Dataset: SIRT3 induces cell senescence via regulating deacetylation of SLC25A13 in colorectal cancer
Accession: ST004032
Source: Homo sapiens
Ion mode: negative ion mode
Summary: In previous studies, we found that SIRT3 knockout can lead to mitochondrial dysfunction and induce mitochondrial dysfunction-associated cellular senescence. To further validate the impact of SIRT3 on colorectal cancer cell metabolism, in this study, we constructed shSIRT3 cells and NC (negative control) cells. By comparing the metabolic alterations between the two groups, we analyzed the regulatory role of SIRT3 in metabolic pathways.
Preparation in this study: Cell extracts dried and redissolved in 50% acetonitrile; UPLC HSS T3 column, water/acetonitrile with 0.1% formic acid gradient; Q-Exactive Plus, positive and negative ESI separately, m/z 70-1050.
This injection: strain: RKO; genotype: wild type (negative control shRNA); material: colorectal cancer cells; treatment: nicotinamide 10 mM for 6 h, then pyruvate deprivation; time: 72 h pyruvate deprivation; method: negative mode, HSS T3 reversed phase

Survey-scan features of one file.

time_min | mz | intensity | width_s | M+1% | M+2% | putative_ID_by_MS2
8.31 | 259.129 | 1.6e7 | 5 | 12 | 2 |
8.32 | 179.037 | 3.1e6 | 4 | 16 | - |
8.36 | 145.049 | 3.2e6 | 4 | 8 | - |
8.37 | 273.033 | 2.3e6 | 4 | 14 | - | C13H10N2O3S [M-H]-
8.39 | 89.023 | 2.2e7 | 11 | - | - |
8.39 | 88.986 | 5.1e6 | 4 | - | - |
8.42 | 277.122 | 9.5e6 | 5 | 11 | - |
8.42 | 340.117 | 6.9e6 | 5 | 13 | 3 |
8.42 | 181.049 | 5.9e6 | 4 | - | - |
8.42 | 235.925 | 3.0e6 | 112 | 5 | - |
8.44 | 421.135 | 9.9e6 | 5 | 19 | - | C18H21N4O8-
8.44 | 455.096 | 3.9e6 | 5 | 18 | 3 |
8.44 | 375.130 | 3.1e6 | 4 | 20 | - |
8.44 | 255.087 | 2.4e6 | 4 | 14 | - | C13H11N4O2-
8.46 | 149.026 | 4.8e6 | 4 | 10 | - |
8.49 | 158.080 | 5.2e6 | 4 | 8 | - |
8.52 | 190.053 | 5.7e7 | 4 | 8 | 4 |
8.54 | 84.007 | 3.3e6 | 4 | - | - |
8.56 | 88.986 | 5.8e6 | 4 | - | - |
8.56 | 101.023 | 2.2e6 | 47 | 6 | - |
8.68 | 274.111 | 3.1e6 | 4 | 12 | 5 | C12H20NO4S-
8.73 | 197.806 | 4.0e6 | 38 | - | - |
8.73 | 195.809 | 2.9e6 | 39 | - | - |
8.73 | 207.930 | 2.2e6 | 73 | - | - |
8.81 | 186.112 | 2.3e6 | 4 | 11 | - |
8.83 | 165.018 | 3.3e7 | 7 | 9 | 1 |
8.83 | 121.028 | 1.0e7 | 9 | 7 | - |
8.84 | 89.023 | 1.6e7 | 20 | - | - |
8.84 | 83.023 | 6.8e6 | 37 | - | - |
8.86 | 640.173 | 3.3e6 | 6 | 30 | 10 |
8.90 | 165.018 | 8.4e6 | 4 | - | - |
8.90 | 246.043 | 3.3e6 | 5 | 10 | - |
9.03 | 192.065 | 2.0e7 | 4 | 10 | - |
9.03 | 172.096 | 4.0e6 | 5 | 9 | - |
9.05 | 447.136 | 3.8e6 | 4 | 21 | 6 |
9.05 | 306.075 | 2.4e6 | 5 | 11 | - |
9.06 | 173.080 | 4.6e6 | 5 | 8 | - |
9.08 | 202.107 | 3.1e6 | 6 | 10 | - |
9.13 | 89.023 | 1.2e7 | 6 | - | - |
9.23 | 121.028 | 5.0e6 | 6 | 7 | - |
9.25 | 307.111 | 5.3e6 | 5 | 14 | - |
9.25 | 206.081 | 3.5e6 | 5 | 12 | - |
9.25 | 343.138 | 2.4e6 | 5 | 18 | - |
9.26 | 146.964 | 2.6e6 | 48 | - | - |
9.26 | 236.091 | 2.3e6 | 5 | 12 | - |
9.35 | 171.065 | 7.0e6 | 5 | 8 | - |
9.40 | 329.189 | 2.1e7 | 5 | 17 | 4 |
9.40 | 351.101 | 3.4e6 | 7 | 16 | 5 | C16H19N2O5S-
9.42 | 307.111 | 3.6e7 | 8 | 16 | 5 |
9.42 | 229.133 | 3.6e6 | 7 | 14 | - |
9.50 | 187.096 | 1.9e7 | 5 | 10 | - |
9.65 | 179.033 | 6.0e6 | 5 | 10 | - |
9.67 | 353.047 | 1.0e7 | 28 | 21 | 5 |
9.72 | 83.023 | 7.5e6 | 112 | - | - |
9.72 | 109.039 | 4.3e6 | 159 | - | - |
9.75 | 454.109 | 4.0e6 | 5 | 23 | 9 |
9.80 | 146.964 | 2.5e6 | 12 | - | - |
9.85 | 128.033 | 6.2e6 | 79 | - | - |
9.85 | 134.045 | 2.2e6 | 49 | - | - |
9.88 | 556.231 | 2.6e6 | 5 | 27 | - | C25H38N3O9S-
9.93 | 89.023 | 1.5e7 | 35 | - | - |
9.93 | 201.112 | 2.5e6 | 6 | 12 | - |
10.15 | 138.018 | 2.1e6 | 7 | 7 | - |
10.20 | 112.984 | 4.4e6 | 84 | - | - |
10.22 | 146.964 | 3.1e6 | 20 | - | - |
10.25 | 365.116 | 6.5e6 | 6 | 19 | 5 |
10.32 | 112.984 | 4.4e6 | 9 | 3 | - |
10.32 | 134.045 | 2.3e6 | 10 | - | - |
10.35 | 333.090 | 8.1e6 | 6 | 17 | 4 | Penicillin G, C16H18N2O4S [M-H]-
10.35 | 192.047 | 4.7e6 | 6 | 10 | - |
10.35 | 215.127 | 3.4e6 | 6 | 12 | - |
10.40 | 242.175 | 5.6e7 | 6 | 14 | 1 | C13H24NO3-
10.43 | 478.292 | 7.9e6 | 82 | 26 | - | LPE 18:1, C23H46NO7P [M-H]-
10.43 | 128.033 | 7.2e6 | 72 | 6 | - |
10.43 | 526.163 | 3.0e6 | 14 | 28 | - |
10.45 | 436.281 | 3.1e7 | 50 | 23 | 3 | C21H43NO6P-
10.46 | 112.984 | 4.3e6 | 10 | - | - |
10.70 | 186.102 | 2.6e6 | 12 | 14 | - |
10.76 | 540.329 | 7.9e7 | 29 | 28 | 5 |
10.76 | 480.308 | 3.0e6 | 26 | 29 | - |
10.78 | 491.190 | 2.6e6 | 6 | 32 | - |
10.88 | 265.147 | 1.0e7 | 41 | 13 | - |
10.88 | 468.271 | 2.7e6 | 5 | 21 | - |
10.91 | 599.318 | 2.3e6 | 84 | - | - | LPI 18:0, C27H53O12P [M-H]-
10.93 | 556.323 | 2.2e6 | 5 | - | - | C25H51NO10P-
10.96 | 394.294 | 7.4e6 | 5 | 26 | - |
10.99 | 834.526 | 2.8e6 | 77 | 52 | 17 | PS 40:6, C46H78NO10P [M-H]-
11.01 | 438.298 | 2.8e6 | 18 | 24 | 4 |
11.02 | 221.080 | 2.5e7 | 5 | 13 | - |
11.06 | 462.297 | 3.6e7 | 25 | 25 | - | C23H45NO6P-
11.07 | 380.219 | 2.3e6 | 5 | 15 | - |
11.15 | 510.281 | 3.1e6 | 7 | 28 | - | LPC 14:1, C22H44NO7P [M+HCOO]-
11.26 | 253.143 | 1.5e7 | 5 | 16 | - |
11.26 | 209.153 | 5.5e6 | 5 | 14 | - |
11.26 | 506.322 | 2.8e6 | 19 | 25 | - |
11.28 | 566.344 | 7.3e7 | 18 | 30 | 6 | LPC 18:1, C26H52NO7P [M+HCOO]-
11.28 | 422.326 | 2.6e6 | 4 | 34 | - |
11.33 | 128.033 | 5.8e6 | 55 | - | - |
11.38 | 804.573 | 1.3e7 | 72 | 48 | 13 | PC 34:1, C42H82NO8P [M+HCOO]-
11.38 | 747.563 | 9.2e6 | 68 | 42 | - |
11.38 | 776.541 | 8.1e6 | 83 | - | - |
11.38 | 802.557 | 6.4e6 | 82 | - | - | PC 34:2, C42H80NO8P [M+HCOO]-
11.38 | 830.588 | 5.5e6 | 74 | - | - | PC 36:2, C44H84NO8P [M+HCOO]-
11.38 | 778.556 | 2.8e6 | 72 | 43 | - |
11.38 | 745.547 | 2.5e6 | 72 | 46 | - | SM 34:2;O2, C39H77N2O6P [M+HCOO]-
11.40 | 293.175 | 2.8e6 | 5 | 19 | - |
11.43 | 774.526 | 5.7e6 | 79 | 47 | - | PC 32:2, C40H76NO8P [M+HCOO]-
11.43 | 112.984 | 5.0e6 | 52 | - | - |
11.43 | 524.334 | 3.3e6 | 17 | - | - |
11.43 | 424.245 | 2.3e6 | 5 | - | - |
11.43 | 554.344 | 2.2e6 | 17 | 31 | - |
11.43 | 464.313 | 2.2e6 | 17 | 27 | - |
11.44 | 800.541 | 3.1e6 | 64 | - | - | PC 34:3, C42H78NO8P [M+HCOO]-
11.44 | 803.560 | 3.1e6 | 83 | - | - |
11.44 | 831.592 | 2.8e6 | 71 | - | - |
11.46 | 777.545 | 3.8e6 | 82 | - | - |
11.46 | 748.510 | 3.7e6 | 69 | - | - | C38H74NO8P [M+HCOO]-
11.48 | 450.297 | 2.9e6 | 17 | 25 | - | C22H45NO6P-
11.49 | 512.297 | 1.5e7 | 5 | 24 | 5 | LPC 14:0, C22H46NO7P [M+HCOO]-
11.53 | 498.261 | 5.6e6 | 5 | 26 | - | LPE 20:5, C25H42NO7P [M-H]-
11.56 | 424.245 | 1.5e7 | 5 | 20 | 4 |
11.57 | 475.195 | 2.9e6 | 5 | 25 | - |
11.61 | 420.249 | 3.3e7 | 5 | 25 | 3 |
11.61 | 374.243 | 1.3e7 | 5 | 22 | 3 |
11.64 | 512.297 | 6.8e7 | 6 | 25 | 5 | LPC 14:0, C22H46NO7P [M+HCOO]-
11.64 | 115.919 | 6.6e6 | 51 | - | - |
11.64 | 452.277 | 3.1e6 | 6 | 24 | - |
11.65 | 450.261 | 2.7e7 | 5 | 23 | - | LPE 16:1, C21H42NO7P [M-H]-
11.65 | 134.893 | 2.7e6 | 13 | - | - |
11.67 | 480.308 | 3.0e6 | 14 | 25 | - |
11.67 | 562.312 | 2.2e6 | 10 | 27 | - | LPC 18:3, C26H48NO7P [M+HCOO]-
11.69 | 112.984 | 5.0e6 | 8 | - | - |
11.69 | 526.349 | 4.0e6 | 15 | 31 | 6 | C25H53NO8P-
11.72 | 539.316 | 9.4e6 | 7 | 20 | - |
11.75 | 194.081 | 5.8e6 | 5 | 12 | - |
11.77 | 450.261 | 7.4e7 | 5 | 24 | 3 |
11.78 | 408.250 | 3.2e6 | 5 | 21 | - | C19H39NO6P-
11.80 | 144.922 | 3.1e6 | 31 | - | - |
11.87 | 538.313 | 1.0e8 | 6 | 28 | 5 |
11.87 | 606.300 | 2.2e6 | 7 | 33 | - |
11.88 | 500.276 | 2.3e7 | 5 | 27 | 4 |
11.88 | 476.276 | 6.4e6 | 5 | - | - | LPE 18:2, C23H44NO7P [M-H]-
11.93 | 524.276 | 1.1e7 | 6 | 28 | 4 | LPE 22:6, C27H44NO7P [M-H]-
11.93 | 273.076 | 2.5e6 | 5 | 17 | - | C15H13O5-
11.95 | 112.984 | 4.4e6 | 17 | 2 | - |
11.95 | 144.922 | 3.7e6 | 5 | - | - |
11.98 | 564.328 | 3.3e6 | 6 | 33 | - | LPC 18:2, C26H50NO7P [M+HCOO]-
12.01 | 476.276 | 1.1e7 | 6 | 25 | - | LPE 18:2, C23H44NO7P [M-H]-
12.01 | 526.292 | 3.1e6 | 5 | 33 | - |
12.03 | 315.253 | 2.7e6 | 5 | 19 | - | 9,10-Dihydroxystearic acid, C18H36O4 [M-H]-
12.06 | 115.919 | 1.4e7 | 25 | - | - |
12.08 | 526.313 | 2.3e6 | 7 | 27 | - |
12.11 | 480.308 | 2.0e7 | 12 | 25 | 4 |
12.13 | 144.922 | 9.0e6 | 11 | - | - |
12.14 | 277.143 | 1.4e7 | 5 | 19 | - |
12.14 | 564.328 | 3.0e6 | 7 | 33 | - | LPC 18:2, C26H50NO7P [M+HCOO]-
12.16 | 388.154 | 2.0e7 | 4 | 27 | 4 |
12.16 | 464.276 | 3.9e6 | 5 | 21 | - | LPE 17:1, C22H44NO7P [M-H]-
12.17 | 82.952 | 1.1e7 | 10 | - | - |
12.17 | 84.949 | 3.8e6 | 22 | - | - |
12.21 | 452.276 | 7.0e6 | 5 | 24 | - |
12.21 | 116.919 | 4.2e6 | 10 | - | - |
12.21 | 99.924 | 2.9e6 | 10 | - | - |
12.21 | 132.922 | 2.2e6 | 5 | - | - |
12.27 | 106.039 | 2.2e7 | 57 | - | - |
12.27 | 144.922 | 1.3e7 | 11 | - | - |
12.27 | 89.023 | 1.0e7 | 24 | - | - |
12.27 | 99.924 | 2.5e6 | 6 | - | - |
12.29 | 506.323 | 2.6e6 | 13 | 27 | - |
12.29 | 502.292 | 2.4e6 | 5 | 26 | - | LPE 20:3, C25H46NO7P [M-H]-
12.34 | 233.153 | 2.6e6 | 5 | - | - |
12.35 | 100.932 | 4.9e6 | 18 | - | - |
12.39 | 116.919 | 7.4e6 | 10 | - | - |
12.39 | 134.893 | 2.9e6 | 8 | - | - |
12.39 | 297.242 | 2.5e6 | 5 | 21 | - |
12.40 | 452.276 | 3.5e7 | 6 | 22 | 4 | LPE 16:0, C21H44NO7P [M-H]-
12.40 | 144.922 | 2.5e7 | 6 | - | - |
12.40 | 99.924 | 4.1e6 | 6 | - | - |
12.40 | 568.323 | 3.7e6 | 5 | 23 | 6 |
12.42 | 478.292 | 1.6e7 | 11 | 26 | - | LPE 18:1, C23H46NO7P [M-H]-
12.42 | 355.157 | 2.4e6 | 6 | 22 | - |
12.43 | 128.033 | 4.9e6 | 8 | - | - |
12.45 | 433.139 | 4.7e6 | 4 | - | - |
12.47 | 89.023 | 1.1e7 | 20 | - | - |
12.48 | 284.222 | 2.2e6 | 5 | 17 | - |
12.50 | 145.922 | 3.5e6 | 13 | - | - |
12.50 | 83.023 | 3.2e6 | 8 | - | - |
12.50 | 84.949 | 2.5e6 | 4 | - | - |
12.51 | 372.159 | 3.0e6 | 4 | 24 | - |
12.53 | 100.932 | 1.4e7 | 4 | - | - |
12.53 | 99.924 | 6.2e6 | 8 | - | - |
12.55 | 115.919 | 1.1e8 | 9 | 0 | 4 |
12.55 | 144.922 | 4.5e7 | 6 | 1 | 3 |
12.55 | 116.927 | 3.6e7 | 9 | - | - |
12.55 | 381.172 | 1.3e7 | 8 | 25 | 3 |
12.55 | 116.919 | 1.2e7 | 8 | 7 | 9 |
12.55 | 82.952 | 1.1e7 | 20 | - | - |
12.55 | 473.281 | 9.2e6 | 18 | 30 | 6 |
12.55 | 132.922 | 7.6e6 | 8 | - | - |
12.55 | 342.246 | 6.1e6 | 7 | 24 | 4 |
12.55 | 370.258 | 5.6e6 | 5 | 27 | - | C20H36NO5-
12.55 | 113.924 | 5.5e6 | 9 | - | - |
12.55 | 84.949 | 3.8e6 | 5 | - | - |
12.55 | 107.034 | 3.5e6 | 19 | 4 | - |
12.55 | 354.263 | 3.0e6 | 6 | 23 | - |
12.55 | 313.237 | 2.8e6 | 5 | 17 | - | C18H33O4-
12.55 | 700.526 | 2.7e6 | 7 | 40 | 11 | C39H76NO7P [M-H]-
12.55 | 742.536 | 2.7e6 | 9 | 49 | - |
12.55 | 352.248 | 2.6e6 | 5 | 21 | - | C20H34NO4-
12.55 | 243.195 | 2.5e6 | 4 | - | - | C14H27O3-
12.55 | 142.927 | 2.2e6 | 9 | - | - |
12.56 | 281.247 | 6.0e6 | 7 | 17 | - |
12.58 | 464.312 | 2.8e6 | 7 | 24 | - | C23H47NO6P-
12.59 | 128.033 | 5.5e6 | 14 | - | - |
12.61 | 397.305 | 3.1e6 | 3 | - | - |
12.64 | 249.148 | 8.4e6 | 4 | 16 | - | C15H21O3-
12.64 | 84.007 | 3.0e6 | 73 | - | - |
12.76 | 319.226 | 2.5e6 | 5 | 23 | - | C20H31O3-
12.81 | 128.033 | 3.6e6 | 9 | - | - |
12.84 | 106.039 | 2.9e7 | 36 | - | - |
12.84 | 144.922 | 1.2e7 | 9 | - | - |
12.84 | 82.952 | 3.9e6 | 11 | - | - |
12.84 | 301.216 | 2.6e6 | 5 | 20 | - |
12.94 | 132.922 | 2.4e6 | 9 | - | - |
12.99 | 144.922 | 1.4e7 | 4 | - | - |
13.02 | 82.952 | 4.3e6 | 4 | - | - |
13.02 | 427.156 | 2.9e6 | 5 | 28 | - |
13.04 | 327.232 | 7.1e6 | 4 | 22 | - |
13.10 | 89.023 | 9.0e6 | 11 | - | - |
13.10 | 128.033 | 4.6e6 | 17 | - | - |
13.14 | 271.227 | 2.7e7 | 4 | 17 | 2 | C16H31O3-
13.15 | 144.922 | 1.6e7 | 6 | - | - |
13.17 | 128.033 | 5.5e6 | 18 | - | - |
13.20 | 403.156 | 5.8e6 | 5 | 26 | 5 |
13.20 | 392.243 | 4.0e6 | 4 | 26 | - |
13.20 | 374.232 | 3.2e6 | 4 | - | - |
13.20 | 376.248 | 2.8e6 | 4 | 21 | - |
13.20 | 319.226 | 2.3e6 | 5 | 20 | - | C20H31O3-
13.22 | 303.232 | 1.8e7 | 5 | 22 | 2 | C20H32O2 [M-H]-
13.22 | 100.932 | 9.4e6 | 6 | - | - |
13.22 | 99.924 | 4.4e6 | 7 | - | - |
13.22 | 269.211 | 2.2e6 | 7 | 20 | - | C16H29O3-
13.25 | 115.919 | 8.0e7 | 10 | 0 | 3 |
13.25 | 144.922 | 3.5e7 | 8 | 1 | 1 |
13.25 | 297.242 | 2.2e7 | 5 | 20 | 2 |
13.25 | 116.927 | 1.8e7 | 9 | - | - |
13.25 | 116.919 | 8.7e6 | 10 | 8 | 5 |
13.25 | 82.952 | 5.8e6 | 15 | - | - |
13.25 | 132.922 | 5.4e6 | 9 | - | - |
13.25 | 145.922 | 4.1e6 | 9 | 9 | - |
13.25 | 113.924 | 4.1e6 | 9 | - | - |
13.25 | 107.034 | 3.9e6 | 11 | 6 | - |
13.25 | 342.227 | 3.9e6 | 4 | 21 | - | C18H32NO5-
13.25 | 84.949 | 2.3e6 | 17 | - | - |
13.26 | 409.200 | 8.4e6 | 4 | 26 | 5 | C25H29O5-
13.26 | 253.216 | 2.8e6 | 6 | 19 | - |
13.28 | 353.141 | 3.7e6 | 8 | 23 | - |
13.28 | 429.172 | 2.8e6 | 4 | 30 | - |
13.33 | 83.023 | 4.3e6 | 47 | - | - |
13.38 | 379.157 | 5.3e6 | 4 | 23 | - |
13.39 | 474.284 | 3.4e6 | 19 | - | - |
13.44 | 473.281 | 1.1e7 | 19 | - | - |
13.44 | 325.183 | 1.0e7 | 11 | 20 | 4 | C18H29O3S-
13.44 | 311.167 | 1.0e7 | 18 | 20 | 5 |
13.44 | 339.198 | 4.9e6 | 18 | 19 | - |
13.44 | 297.152 | 4.8e6 | 11 | 18 | 5 |
13.46 | 83.023 | 3.5e6 | 7 | 5 | - |
13.48 | 146.964 | 1.2e7 | 4 | - | - |
13.48 | 888.621 | 3.1e6 | 7 | 72 | 23 |
13.49 | 478.292 | 1.0e8 | 4 | 25 | 4 | LPE 18:1, C23H46NO7P [M-H]-
13.49 | 436.282 | 4.8e7 | 5 | 24 | 4 | C21H43NO6P-
13.49 | 231.930 | 1.7e7 | 5 | - | - |
13.49 | 192.927 | 1.5e7 | 3 | 5 | 41 |
13.49 | 452.276 | 1.2e7 | 5 | 24 | 4 | LPE 16:0, C21H44NO7P [M-H]-
13.49 | 174.954 | 8.2e6 | 3 | - | - |
13.49 | 464.313 | 7.0e6 | 5 | 23 | 4 | C23H47NO6P-
13.49 | 342.853 | 6.8e6 | 3 | - | - |
13.49 | 883.531 | 5.8e6 | 4 | 57 | - | PI 38:5, C47H81O13P [M-H]-
13.49 | 885.546 | 5.3e6 | 4 | 52 | 14 |
13.49 | 626.222 | 5.3e6 | 3 | 28 | 38 |
13.49 | 599.318 | 5.3e6 | 4 | 32 | 6 | LPI 18:0, C27H53O12P [M-H]-
13.49 | 189.930 | 5.1e6 | 3 | - | - |
13.49 | 597.302 | 4.0e6 | 3 | 31 | - |
13.49 | 509.286 | 3.7e6 | 4 | 25 | - |
13.49 | 337.861 | 3.4e6 | 3 | - | - |
13.49 | 857.515 | 3.4e6 | 4 | - | - |
13.49 | 89.924 | 3.4e6 | 3 | - | - |
13.49 | 571.286 | 2.8e6 | 3 | 21 | - |
13.49 | 322.885 | 2.6e6 | 3 | - | - |
13.49 | 584.211 | 2.5e6 | 3 | 23 | 32 |
13.49 | 146.921 | 2.4e6 | 4 | - | - |
13.49 | 344.850 | 2.3e6 | 3 | - | - |
13.49 | 92.927 | 2.2e6 | 3 | - | - |
13.50 | 338.857 | 5.9e6 | 6 | - | - |
13.50 | 834.526 | 5.1e6 | 5 | 58 | 19 | PS 40:6, C46H78NO10P [M-H]-
13.50 | 747.563 | 4.0e6 | 6 | 45 | 11 |
13.50 | 776.541 | 3.8e6 | 12 | 49 | - |
13.50 | 540.329 | 3.4e6 | 6 | 26 | - |
13.52 | 226.908 | 2.8e6 | 5 | - | - |
13.53 | 207.917 | 5.3e6 | 17 | - | - |
13.55 | 224.907 | 1.4e7 | 8 | - | - |
13.55 | 128.033 | 6.4e6 | 39 | - | - |
13.55 | 132.866 | 4.6e6 | 10 | - | - |
13.55 | 197.888 | 4.0e6 | 8 | - | - |
13.56 | 214.878 | 1.3e7 | 12 | 3 | 33 |
13.56 | 187.859 | 3.9e6 | 12 | - | - |
13.56 | 134.863 | 2.7e6 | 10 | - | - |
13.56 | 189.856 | 2.5e6 | 10 | - | - |
13.58 | 190.927 | 2.6e7 | 16 | 3 | 1 |
13.58 | 336.857 | 7.0e6 | 11 | - | - |
13.58 | 103.918 | 4.4e6 | 16 | - | - |
13.60 | 146.937 | 5.8e6 | 9 | 4 | - |
13.64 | 307.855 | 2.7e6 | 18 | - | - |
13.66 | 241.898 | 2.2e7 | 12 | 2 | - |
13.72 | 243.898 | 5.9e6 | 9 | - | - |
13.72 | 215.867 | 2.5e6 | 9 | - | - |
13.74 | 245.893 | 2.3e6 | 10 | - | - |
13.74 | 259.876 | 2.2e6 | 5 | - | - |
13.76 | 276.867 | 3.6e6 | 4 | - | - |
13.76 | 249.848 | 2.9e6 | 4 | - | - |
13.79 | 173.924 | 3.6e6 | 11 | - | - |
13.81 | 99.924 | 6.8e6 | 6 | - | - |
13.81 | 100.932 | 3.5e6 | 6 | - | - |
13.82 | 290.852 | 5.6e6 | 11 | 13 | 3 |
13.84 | 116.927 | 3.1e8 | 6 | 0 | 3 |
13.84 | 216.852 | 4.2e7 | 4 | - | - |
13.84 | 117.927 | 3.5e7 | 6 | 8 | 1 |
13.84 | 115.919 | 3.2e7 | 8 | 5 | 3 |
13.84 | 114.932 | 1.6e7 | 6 | - | - |
13.84 | 144.922 | 1.2e7 | 6 | 1 | - |
13.84 | 217.852 | 1.0e7 | 4 | 4 | 3 |
13.84 | 316.777 | 8.3e6 | 4 | 29 | 14 |
13.84 | 261.850 | 5.6e6 | 9 | - | - |
13.84 | 214.858 | 4.7e6 | 4 | - | - |
13.84 | 134.893 | 4.0e6 | 7 | - | - |
13.84 | 200.857 | 2.6e6 | 4 | - | - |
13.84 | 218.851 | 2.5e6 | 4 | - | - |
13.84 | 416.702 | 2.4e6 | 4 | 44 | 21 |
13.85 | 112.984 | 9.4e6 | 39 | 2 | - |
13.85 | 161.912 | 2.5e6 | 7 | - | - |
13.95 | 579.025 | 3.0e6 | 18 | 17 | - | Uridine 5'-diphosphoglucuronic acid, C15H22N2O18P2 [M-H]-
14.05 | 241.898 | 2.7e6 | 26 | 4 | - |
14.38 | 89.023 | 2.3e7 | 15 | - | - |
14.43 | 88.986 | 7.2e6 | 6 | - | - |
14.52 | 89.023 | 1.7e7 | 5 | - | - |
14.57 | 88.986 | 9.7e6 | 14 | - | - |
